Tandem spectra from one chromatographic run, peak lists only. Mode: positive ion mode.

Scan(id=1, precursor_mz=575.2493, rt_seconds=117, peaks=[(575.2509, 100), (428.1920, 41), (331.1439, 40), (217.1181, 40), (213.1090, 39), (245.1112, 28), (120.0683, 27), (187.0936, 21), (226.1034, 15), (116.0584, 14), (350.1781, 13), (425.7216, 11), (214.1127, 10), (429.1841, 9), (218.1221, 8), (241.0886, 8), (234.0909, 7), (314.1169, 7)])

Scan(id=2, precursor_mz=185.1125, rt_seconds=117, peaks=[(185.1127, 100), (86.0831, 36), (157.1185, 16), (140.0928, 8), (112.0981, 6), (114.0773, 4), (97.0512, 1), (158.1217, 1), (87.0873, 1), (113.0187, 1), (84.0303, 1), (141.0911, 1), (113.0907, 1), (181.9333, 1), (128.0447, 1)])

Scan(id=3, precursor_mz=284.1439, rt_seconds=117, peaks=[(86.0832, 100), (116.0561, 78), (110.0578, 69), (84.0308, 25), (84.0664, 23), (129.0869, 16), (87.0866, 14), (176.1046, 13), (235.0996, 13), (143.1020, 12), (83.0476, 10), (234.1030, 8), (226.1031, 8), (171.0965, 8), (181.0453, 8), (101.0584, 7), (117.0601, 7), (111.0610, 7)])

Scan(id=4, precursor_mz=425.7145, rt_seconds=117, peaks=[(86.0826, 100), (425.7119, 58), (116.0573, 40), (129.0882, 34), (110.0561, 32), (203.0870, 29), (408.2026, 21), (360.6651, 21), (131.1024, 18), (87.0867, 17), (253.1119, 16), (84.0677, 16), (368.1845, 16), (369.1804, 13), (242.1334, 12), (199.1676, 12), (101.0580, 11), (244.1030, 10)])

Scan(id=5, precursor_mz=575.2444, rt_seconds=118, peaks=[(575.2415, 100), (245.1084, 37), (331.1344, 33), (213.1071, 30), (217.1144, 27), (428.1857, 27), (120.0667, 17), (216.0788, 12), (226.1007, 11), (218.1168, 10), (187.0924, 10), (246.1097, 9), (198.1055, 9), (216.1012, 9), (307.1440, 8), (425.7085, 7), (470.2090, 7), (188.0924, 6)])

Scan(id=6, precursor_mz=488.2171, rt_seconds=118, peaks=[(244.1120, 100), (245.1110, 64), (488.2137, 63), (341.1568, 62), (120.0665, 51), (259.0944, 50), (217.1172, 35), (86.0831, 24), (130.0468, 20), (302.0953, 18), (260.1007, 16), (147.0594, 14), (246.1126, 13), (342.1599, 12), (136.0624, 11), (203.0894, 10), (121.0659, 10), (261.1191, 9)])

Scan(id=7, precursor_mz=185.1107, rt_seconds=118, peaks=[(185.1111, 100), (86.0818, 41), (157.1165, 20), (112.0972, 8), (140.0912, 8), (114.0752, 2), (87.0849, 2), (128.0418, 1), (129.0497, 1), (127.0728, 1), (117.0033, 1), (113.0994, 1), (84.0652, 1), (97.0520, 1), (152.0199, 1)])

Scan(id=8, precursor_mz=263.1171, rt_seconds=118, peaks=[(120.0652, 100), (116.0551, 61), (263.1163, 36), (121.0683, 11), (84.0643, 8), (244.1452, 6), (157.1150, 5), (86.0817, 5), (129.0829, 4), (251.0551, 4), (103.0312, 3), (110.0526, 3), (159.0764, 3), (117.0594, 3), (190.0823, 3), (187.0983, 2), (118.0168, 2), (102.0352, 2)])

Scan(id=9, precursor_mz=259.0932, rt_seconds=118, peaks=[(259.0943, 100), (84.0655, 40), (116.0542, 14), (86.0844, 10), (244.1439, 10), (129.0855, 9), (147.0933, 8), (155.0672, 8), (97.0130, 7), (214.1172, 7), (216.0916, 6), (231.0293, 6), (159.0213, 6), (126.0686, 6), (154.0528, 6), (178.0942, 6), (136.0591, 6), (212.0857, 6)])

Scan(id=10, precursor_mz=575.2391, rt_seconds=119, peaks=[(575.2398, 100), (120.0654, 50), (331.1336, 40), (428.1802, 37), (245.1073, 30), (213.1034, 28), (217.1152, 24), (198.1008, 9), (226.0915, 9), (216.1009, 9), (234.0896, 8), (314.1056, 7), (246.1104, 7), (425.7097, 7), (429.1930, 7), (470.2039, 7), (519.2528, 6), (218.1120, 6)])

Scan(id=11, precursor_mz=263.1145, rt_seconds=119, peaks=[(120.0642, 100), (116.0545, 84), (263.1131, 49), (157.1160, 14), (121.0670, 13), (244.1423, 11), (86.0801, 10), (117.0576, 10), (129.0856, 8), (126.0408, 3), (185.1210, 3), (84.0643, 3), (147.0947, 3), (116.0167, 3), (220.0876, 3), (251.0503, 3), (212.1015, 2), (103.0394, 2)])

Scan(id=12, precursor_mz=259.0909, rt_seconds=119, peaks=[(259.0909, 100), (136.0583, 23), (129.0873, 17), (86.0786, 11), (112.0720, 11), (137.0316, 11), (120.0610, 9), (86.0559, 9), (158.1247, 8), (116.0540, 7), (117.0509, 7), (113.0171, 7), (188.9743, 7), (167.0233, 7), (182.0452, 7), (192.1208, 7), (186.0992, 6), (85.0237, 6)])

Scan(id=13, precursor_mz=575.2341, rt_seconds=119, peaks=[(575.2322, 100), (213.1013, 54), (331.1295, 37), (217.1112, 32), (428.1762, 31), (120.0636, 28), (245.1034, 28), (216.1029, 17), (234.0857, 11), (216.0771, 11), (218.1144, 9), (187.0888, 8), (226.0956, 8), (198.1020, 8), (470.2034, 8), (313.1210, 8), (343.1561, 8), (429.1790, 7)])

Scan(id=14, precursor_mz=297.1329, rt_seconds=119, peaks=[(120.0632, 100), (244.1408, 48), (203.0949, 28), (136.0614, 23), (129.0851, 17), (229.1331, 15), (84.0665, 14), (147.0944, 12), (251.1054, 12), (226.1337, 10), (130.0732, 9), (169.0745, 9), (84.0275, 8), (158.0764, 8), (86.0805, 8), (103.0444, 7), (91.0394, 6), (279.0893, 6)])

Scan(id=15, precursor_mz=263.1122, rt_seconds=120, peaks=[(120.0629, 100), (116.0529, 70), (263.1109, 20), (86.0808, 13), (244.1405, 11), (121.0660, 11), (157.1152, 9), (103.0366, 6), (117.0568, 4), (158.1188, 3), (185.1024, 3), (110.0484, 3), (129.0851, 3), (84.0656, 2), (147.0934, 2), (137.0552, 2), (168.0594, 2), (98.0415, 2)])

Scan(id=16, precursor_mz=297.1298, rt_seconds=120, peaks=[(120.0638, 100), (244.1406, 41), (84.0648, 18), (147.0944, 17), (136.0565, 15), (251.0978, 14), (229.1287, 14), (203.0941, 11), (130.0663, 10), (91.0394, 9), (169.0791, 9), (158.0792, 8), (202.0632, 8), (279.0804, 8), (141.0861, 7), (86.0800, 6), (252.0982, 6), (115.0651, 6)])

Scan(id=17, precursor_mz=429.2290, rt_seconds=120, peaks=[(203.0809, 100), (199.1586, 19), (86.0813, 18), (217.0950, 12), (227.1525, 8), (229.1288, 7), (204.0839, 7), (147.0602, 4), (130.0379, 3), (243.1073, 3), (197.1073, 3), (185.1368, 2), (228.1561, 2), (427.2199, 2), (120.0667, 2), (205.0868, 2), (226.0616, 2), (284.0777, 2)])

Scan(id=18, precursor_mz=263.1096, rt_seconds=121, peaks=[(120.0618, 100), (116.0517, 76), (263.1101, 23), (86.0793, 17), (157.1129, 12), (244.1362, 8), (121.0667, 6), (147.0925, 6), (84.0622, 5), (103.0352, 5), (158.1165, 5), (117.0540, 4), (129.0790, 3), (102.0397, 3), (136.0549, 3), (132.0657, 3), (98.0460, 3), (214.0489, 2)])

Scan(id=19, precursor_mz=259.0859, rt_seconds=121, peaks=[(259.0853, 100), (86.0797, 65), (107.0315, 33), (244.1044, 26), (116.0519, 25), (120.0615, 23), (241.7416, 19), (133.0732, 19), (142.0807, 18), (88.0191, 18), (225.1104, 17), (91.0337, 16), (97.0569, 16), (101.0522, 16), (212.0884, 16), (87.0762, 14), (230.1106, 14), (256.0434, 14)])

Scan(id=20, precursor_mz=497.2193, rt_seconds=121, peaks=[(230.0867, 100), (127.0669, 19), (155.0611, 18), (497.2177, 13), (231.0870, 9), (259.0830, 7), (240.1437, 5), (86.0798, 5), (268.1344, 4), (343.1568, 3), (213.0650, 3), (128.0702, 3), (120.0621, 2), (133.0419, 2), (263.1107, 2), (260.0955, 2), (250.1226, 1), (130.0436, 1)])

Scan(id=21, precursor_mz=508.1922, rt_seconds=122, peaks=[(508.1924, 100), (110.0516, 49), (227.0855, 15), (419.1552, 12), (391.1633, 8), (86.0794, 8), (437.1656, 4), (111.0538, 3), (392.1706, 3), (141.0817, 3), (209.0750, 3), (207.0850, 2), (490.1794, 2), (169.0358, 2), (83.0414, 2), (93.0275, 2), (314.1328, 2), (167.0569, 2)])

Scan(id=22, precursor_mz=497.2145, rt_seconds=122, peaks=[(230.0847, 100), (155.0584, 20), (127.0659, 18), (497.2120, 12), (231.0853, 8), (86.0775, 6), (240.1434, 6), (268.1322, 5), (213.0626, 5), (343.1520, 4), (84.0628, 3), (136.0557, 2), (110.0526, 2), (259.0886, 2), (133.0379, 2), (337.1842, 2), (229.1270, 2), (232.0934, 2)])

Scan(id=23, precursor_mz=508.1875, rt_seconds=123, peaks=[(508.1882, 100), (110.0508, 22), (227.0831, 13), (419.1510, 11), (391.1601, 6), (86.0775, 5), (490.1778, 3), (437.1521, 3), (420.1528, 2), (392.1640, 2), (228.0858, 2), (111.0549, 2), (169.0715, 1), (209.0741, 1), (93.0247, 1), (166.0368, 1), (403.1439, 1), (138.0450, 1)])

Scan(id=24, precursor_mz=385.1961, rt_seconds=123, peaks=[(286.1389, 100), (385.1960, 63), (197.1012, 35), (169.1077, 24), (183.1220, 21), (287.1423, 14), (189.0953, 13), (86.0781, 13), (211.1142, 11), (310.1753, 9), (110.0518, 4), (186.0949, 4), (120.0590, 4), (136.0536, 3), (98.0415, 3), (315.1153, 3), (129.0843, 3), (324.0889, 3)])

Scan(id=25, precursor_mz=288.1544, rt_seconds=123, peaks=[(86.0772, 100), (129.0800, 41), (143.0962, 25), (175.0797, 22), (157.0720, 21), (171.0847, 19), (120.0616, 18), (118.0661, 16), (128.0854, 14), (245.0979, 14), (84.0249, 13), (106.0302, 10), (288.1527, 10), (130.0433, 9), (95.0409, 8), (116.0494, 7), (158.0782, 7), (217.1019, 7)])

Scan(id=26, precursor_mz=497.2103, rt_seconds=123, peaks=[(230.0827, 100), (155.0576, 19), (127.0643, 18), (497.2108, 9), (231.0858, 6), (240.1346, 4), (268.1290, 3), (133.0387, 3), (86.0774, 3), (213.0589, 2), (84.0640, 2), (156.0561, 1), (128.0694, 1), (229.1187, 1), (84.0255, 1), (156.0758, 1), (343.1533, 1), (250.1195, 1)])

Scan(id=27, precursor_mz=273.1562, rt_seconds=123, peaks=[(273.1550, 100), (158.0677, 22), (130.0424, 18), (175.0939, 17), (86.0770, 12), (256.1307, 12), (116.0418, 8), (110.0520, 7), (84.0612, 7), (214.1026, 7), (136.0634, 6), (135.0707, 6), (129.0807, 6), (157.0859, 6), (159.0622, 6), (231.1379, 5), (187.0705, 5), (88.0561, 5)])

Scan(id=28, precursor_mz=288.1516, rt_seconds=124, peaks=[(86.0769, 100), (175.0800, 24), (171.0855, 18), (129.0798, 12), (118.0641, 10), (130.0407, 8), (288.1507, 7), (143.0913, 6), (84.0249, 5), (87.0805, 5), (120.0580, 4), (245.0926, 4), (128.0862, 2), (106.0279, 2), (167.0914, 2), (172.0898, 2), (116.0474, 2), (176.0810, 2)])

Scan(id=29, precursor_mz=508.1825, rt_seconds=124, peaks=[(508.1823, 100), (110.0501, 43), (227.0819, 15), (419.1461, 12), (86.0762, 12), (391.1553, 7), (437.1495, 5), (141.0788, 4), (111.0533, 4), (169.0710, 3), (490.1819, 3), (120.0586, 3), (310.1308, 3), (375.1524, 3), (209.0721, 3), (420.1441, 2), (340.1541, 2), (136.0514, 2)])

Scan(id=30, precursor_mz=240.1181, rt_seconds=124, peaks=[(86.0769, 100), (110.0497, 59), (235.0864, 23), (234.0896, 16), (217.1188, 15), (166.0372, 12), (229.1200, 11), (178.1051, 11), (223.1241, 9), (87.0806, 8), (83.0407, 8), (116.0492, 8), (190.1053, 8), (156.0488, 7), (240.1193, 6), (95.0421, 5), (110.0278, 5), (183.1248, 5)])

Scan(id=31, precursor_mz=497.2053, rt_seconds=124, peaks=[(230.0803, 100), (155.0569, 21), (127.0637, 16), (231.0821, 11), (497.2043, 10), (268.1290, 3), (133.0398, 3), (288.1538, 3), (343.1517, 3), (110.0526, 2), (213.0616, 2), (365.1709, 2), (240.1318, 2), (86.0776, 2), (232.0811, 2), (120.0597, 2), (495.1585, 2), (84.0258, 2)])

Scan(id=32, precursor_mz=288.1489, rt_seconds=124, peaks=[(86.0760, 100), (175.0784, 27), (171.0841, 24), (288.1493, 10), (118.0631, 8), (130.0414, 7), (129.0776, 7), (143.0916, 5), (87.0779, 5), (120.0572, 2), (176.0810, 2), (172.0867, 2), (217.0498, 1), (245.0910, 1), (157.0719, 1), (217.0998, 1)])

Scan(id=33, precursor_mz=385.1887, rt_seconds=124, peaks=[(286.1331, 100), (385.1884, 71), (197.0972, 36), (110.0482, 27), (183.1194, 25), (363.1248, 18), (86.0758, 16), (266.0834, 14), (169.1049, 14), (189.0915, 13), (287.1366, 12), (211.1125, 12), (155.0663, 11), (315.1072, 10), (217.0829, 9), (310.1662, 8), (84.0244, 7), (101.0498, 7)])

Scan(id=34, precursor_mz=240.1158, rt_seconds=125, peaks=[(110.0485, 100), (86.0765, 63), (166.0322, 28), (235.0864, 25), (234.0854, 22), (217.1161, 11), (223.1221, 9), (116.0462, 9), (178.1064, 7), (240.1158, 6), (111.0483, 5), (229.1151, 5), (199.1512, 4), (183.1239, 4), (224.1210, 4), (83.0373, 4), (234.1104, 4), (236.0832, 4)])

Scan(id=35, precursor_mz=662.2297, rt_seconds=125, peaks=[(662.2298, 100), (660.2241, 52), (306.0738, 42), (278.0824, 28), (419.1443, 24), (244.0921, 22), (249.0586, 20), (244.0545, 14), (221.0661, 11), (391.0874, 9), (307.0758, 8), (276.0795, 7), (513.1909, 7), (147.0524, 6), (141.0402, 6), (133.0379, 6), (241.0470, 5), (279.0830, 4)])

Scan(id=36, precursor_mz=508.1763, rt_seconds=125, peaks=[(508.1754, 100), (110.0483, 60), (169.1035, 20), (227.0789, 15), (310.1290, 15), (141.0765, 13), (136.0526, 12), (437.1445, 12), (169.0661, 11), (86.0779, 10), (344.1324, 9), (506.2172, 9), (197.0932, 8), (84.0255, 8), (157.0728, 8), (207.0821, 8), (261.0899, 8), (360.1333, 8)])

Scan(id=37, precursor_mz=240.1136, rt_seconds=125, peaks=[(86.0752, 100), (110.0472, 87), (166.0319, 30), (234.0840, 25), (223.1200, 20), (87.0789, 20), (178.1035, 17), (116.0464, 15), (235.0829, 12), (224.1256, 9), (95.0386, 7), (93.0238, 6), (81.0215, 6), (136.0244, 5), (179.1027, 5), (156.0486, 4), (110.0729, 4), (111.0378, 4)])

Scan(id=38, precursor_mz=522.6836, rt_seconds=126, peaks=[(332.0927, 100), (86.0752, 58), (148.0331, 27), (129.0769, 21), (522.6846, 19), (235.0534, 17), (242.1109, 15), (131.0917, 15), (84.0596, 13), (240.0955, 13), (333.0970, 12), (391.6618, 12), (472.1661, 11), (185.0602, 10), (356.1303, 10), (405.6595, 9), (157.0687, 8), (217.0455, 8)])

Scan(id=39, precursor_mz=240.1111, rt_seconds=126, peaks=[(86.0743, 100), (110.0471, 84), (166.0309, 42), (234.0840, 19), (178.1000, 18), (235.0794, 17), (223.1122, 17), (116.0460, 10), (138.0393, 9), (169.1066, 8), (126.0617, 6), (228.1432, 6), (190.0988, 6), (95.0386, 5), (156.0444, 5), (198.1343, 4), (163.0835, 4), (224.1263, 4)])

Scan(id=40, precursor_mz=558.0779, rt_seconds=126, peaks=[(558.0774, 100), (120.0552, 86), (540.0711, 60), (411.0359, 46), (221.0902, 27), (393.0257, 27), (530.0880, 27), (290.0307, 22), (258.0643, 20), (522.0639, 19), (240.0577, 19), (122.0003, 19), (249.0796, 16), (194.9905, 16), (269.0501, 16), (374.0923, 16), (439.0344, 14), (222.0495, 14)])

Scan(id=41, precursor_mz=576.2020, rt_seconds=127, peaks=[(314.1157, 100), (576.2015, 58), (217.0786, 32), (266.0771, 26), (229.1126, 25), (110.0456, 24), (350.0775, 20), (155.0605, 20), (235.0754, 20), (376.1246, 18), (315.1176, 17), (468.1664, 15), (120.0211, 15), (363.1143, 15), (420.1479, 13), (468.6674, 10), (207.0856, 10), (249.0529, 10)])

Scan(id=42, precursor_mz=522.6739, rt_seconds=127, peaks=[(332.0869, 100), (86.0736, 75), (235.0495, 32), (148.0306, 30), (129.0738, 30), (84.0589, 22), (472.1566, 20), (185.0574, 20), (201.0853, 19), (240.0921, 18), (522.6763, 18), (131.0896, 16), (356.1259, 16), (333.0913, 16), (242.1075, 15), (102.0302, 15), (225.0826, 14), (84.0224, 13)])

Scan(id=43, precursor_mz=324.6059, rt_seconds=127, peaks=[(302.0958, 100), (183.1150, 99), (116.0451, 96), (188.0360, 92), (129.0742, 88), (211.1038, 76), (120.0541, 74), (159.0603, 70), (130.0371, 68), (293.1129, 67), (271.0924, 58), (86.0738, 58), (84.0575, 44), (212.1026, 42), (138.0248, 40), (276.0881, 40), (185.1312, 39), (229.1116, 36)])

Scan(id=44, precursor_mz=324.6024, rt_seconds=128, peaks=[(302.0938, 100), (138.0250, 63), (116.0429, 63), (183.1123, 63), (211.1033, 55), (159.0576, 55), (84.0577, 51), (120.0524, 50), (130.0356, 49), (129.0735, 49), (188.0318, 40), (86.0727, 40), (276.0864, 36), (185.1272, 34), (213.1207, 27), (257.0982, 24), (244.1203, 24), (293.1082, 20)])

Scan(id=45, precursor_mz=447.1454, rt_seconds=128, peaks=[(447.1457, 100), (316.1284, 62), (342.1212, 45), (86.0733, 35), (229.0570, 27), (104.0278, 25), (183.1127, 24), (211.1015, 20), (219.0910, 18), (201.0663, 17), (181.0609, 12), (317.1318, 9), (343.1262, 8), (110.0458, 8), (378.4653, 8), (420.1472, 6), (129.0746, 4), (84.0555, 4)])

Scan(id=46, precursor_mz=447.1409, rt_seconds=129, peaks=[(447.1417, 100), (316.1244, 70), (86.0717, 53), (342.1190, 50), (229.0543, 36), (183.1104, 28), (110.0432, 24), (104.0260, 23), (211.0997, 22), (201.0632, 19), (378.7962, 18), (378.4604, 18), (317.1262, 16), (219.0878, 15), (420.1421, 11), (155.0575, 9), (217.0741, 9), (181.0577, 9)])

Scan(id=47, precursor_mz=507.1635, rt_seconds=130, peaks=[(507.1634, 100), (110.0424, 35), (244.1140, 28), (129.0705, 12), (266.1057, 9), (84.0553, 9), (181.0571, 8), (120.0504, 6), (377.1175, 5), (229.0519, 4), (147.0787, 4), (226.1058, 4), (245.1161, 4), (395.1255, 4), (434.1242, 3), (231.0684, 3), (498.1591, 3), (130.0535, 3)])

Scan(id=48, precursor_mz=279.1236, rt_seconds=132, peaks=[(116.0384, 100), (129.0679, 75), (84.0538, 35), (230.0987, 28), (86.0693, 27), (256.1057, 9), (212.0904, 8), (120.0481, 7), (117.0417, 7), (85.0576, 6), (84.0171, 5), (185.1165, 5), (231.0948, 5), (210.1116, 4), (270.1196, 4), (197.1168, 4), (200.1286, 4), (177.0604, 4)])

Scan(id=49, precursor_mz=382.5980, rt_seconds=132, peaks=[(244.1072, 100), (167.0391, 42), (259.0133, 30), (196.0120, 27), (195.0288, 24), (217.0802, 20), (185.0460, 15), (102.0245, 15), (84.0173, 13), (277.0203, 13), (245.1082, 11), (342.1028, 11), (147.0735, 11), (110.0398, 10), (363.0930, 9), (129.0666, 9), (213.0350, 9), (84.0535, 8)])

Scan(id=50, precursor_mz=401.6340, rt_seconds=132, peaks=[(244.0715, 100), (136.0390, 70), (84.0533, 46), (147.0370, 30), (129.0670, 29), (299.1387, 20), (227.0497, 14), (130.0142, 14), (86.0690, 11), (91.0258, 11), (396.1685, 10), (120.0478, 10), (119.0155, 10), (261.0607, 9), (183.1025, 8), (84.0166, 7), (181.0885, 6), (281.1325, 6)])

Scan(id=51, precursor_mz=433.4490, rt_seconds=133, peaks=[(388.0789, 100), (217.0658, 50), (86.0689, 43), (110.0388, 41), (314.0975, 22), (101.0407, 20), (389.0795, 19), (84.0174, 19), (285.0354, 19), (221.0501, 18), (296.0912, 18), (310.0661, 15), (413.0647, 14), (266.0613, 14), (319.7557, 13), (427.4483, 12), (155.0530, 11), (278.0765, 11)])

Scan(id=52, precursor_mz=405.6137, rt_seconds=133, peaks=[(136.0378, 100), (244.0686, 37), (129.0658, 15), (181.0507, 15), (147.0032, 14), (147.0360, 13), (91.0245, 13), (137.0402, 11), (84.0529, 10), (119.0153, 10), (120.0460, 9), (130.0134, 8), (292.0566, 7), (391.1042, 6), (84.0163, 5), (86.0681, 5), (397.1027, 5), (239.0896, 4)])

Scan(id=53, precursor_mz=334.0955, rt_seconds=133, peaks=[(263.0743, 100), (120.0456, 63), (169.0534, 37), (334.0961, 36), (233.1077, 32), (141.0632, 30), (110.0378, 23), (86.0688, 22), (129.0660, 19), (264.0749, 17), (84.0530, 13), (84.0156, 10), (121.0497, 9), (249.0394, 9), (166.0421, 9), (187.0610, 8), (130.0305, 8), (136.0391, 8)])

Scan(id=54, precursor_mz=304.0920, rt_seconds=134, peaks=[(159.0492, 100), (287.0689, 55), (132.0434, 48), (84.0517, 29), (86.0675, 29), (144.0389, 23), (110.0385, 23), (130.0276, 19), (188.0234, 17), (120.0459, 16), (112.0424, 14), (117.0241, 14), (288.0760, 13), (169.0892, 11), (160.0541, 11), (129.0677, 11), (170.0166, 11), (244.0686, 10)])

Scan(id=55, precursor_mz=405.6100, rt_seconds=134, peaks=[(136.0245, 100), (244.0675, 29), (129.0651, 16), (91.0236, 11), (404.0322, 8), (147.0037, 8), (147.0346, 7), (137.0253, 7), (119.0143, 7), (120.0443, 7), (130.0122, 6), (391.1002, 6), (86.0669, 6), (84.0524, 6), (84.0148, 5), (118.9984, 5), (212.9612, 5), (181.0485, 5)])

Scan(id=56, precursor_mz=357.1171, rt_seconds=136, peaks=[(129.0617, 100), (86.0651, 94), (226.0552, 76), (148.0158, 75), (84.0137, 73), (84.0504, 54), (339.1115, 29), (115.0495, 29), (130.0093, 27), (102.0201, 23), (213.0876, 19), (198.0682, 17), (261.0732, 16), (342.1581, 16), (228.1074, 15), (183.0977, 13), (227.0822, 13), (181.0813, 10)])

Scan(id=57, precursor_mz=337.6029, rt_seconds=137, peaks=[(116.0322, 100), (84.0494, 44), (136.0330, 42), (299.1239, 28), (129.0596, 23), (86.0647, 18), (244.0959, 16), (110.0343, 15), (181.0798, 11), (120.0399, 11), (261.0514, 9), (281.1197, 7), (200.0821, 7), (282.1013, 6), (233.0616, 6), (226.0624, 5), (117.0347, 5), (183.0611, 5)])

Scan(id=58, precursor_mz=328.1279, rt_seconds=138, peaks=[(229.0867, 100), (328.1276, 21), (197.0688, 12), (230.0889, 12), (169.0813, 8), (195.0537, 7), (139.0786, 3), (86.0627, 2), (183.0924, 2), (198.0707, 2), (167.0655, 2), (98.0245, 1), (231.0907, 1), (84.0488, 1), (126.0133, 1), (132.0577, 1), (244.0963, 1), (170.0814, 1)])

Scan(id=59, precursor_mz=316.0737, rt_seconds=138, peaks=[(272.0556, 100), (229.0862, 34), (200.0901, 21), (188.0357, 18), (183.0677, 18), (104.0158, 17), (112.0485, 17), (213.0232, 14), (273.0576, 11), (255.0336, 8), (227.0459, 8), (157.0580, 6), (195.0161, 6), (185.0352, 6), (141.0570, 6), (183.0907, 5), (86.0637, 5), (230.0905, 4)])

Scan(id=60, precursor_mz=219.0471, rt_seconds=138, peaks=[(120.0396, 100), (219.0471, 87), (86.0624, 27), (191.0598, 18), (121.0434, 15), (128.0172, 14), (146.0497, 14), (110.0344, 10), (103.0163, 9), (143.0708, 9), (147.0546, 8), (174.0366, 7), (148.0278, 6), (112.9947, 5), (175.0389, 5), (116.0530, 5), (131.0341, 5), (202.0238, 4)])

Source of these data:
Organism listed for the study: Homo sapiens
Acquired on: maXis
Medium: tryptic soy broth
Extract: SPE, 100% methanol elution
Method: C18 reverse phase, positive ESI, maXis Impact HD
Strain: Actinomyces cardiffensis F0333
Material: culture supernatant
Setting: aerobic
Study: HMP cultures full set
Keywords: bacteria, cultures, gut
Accession: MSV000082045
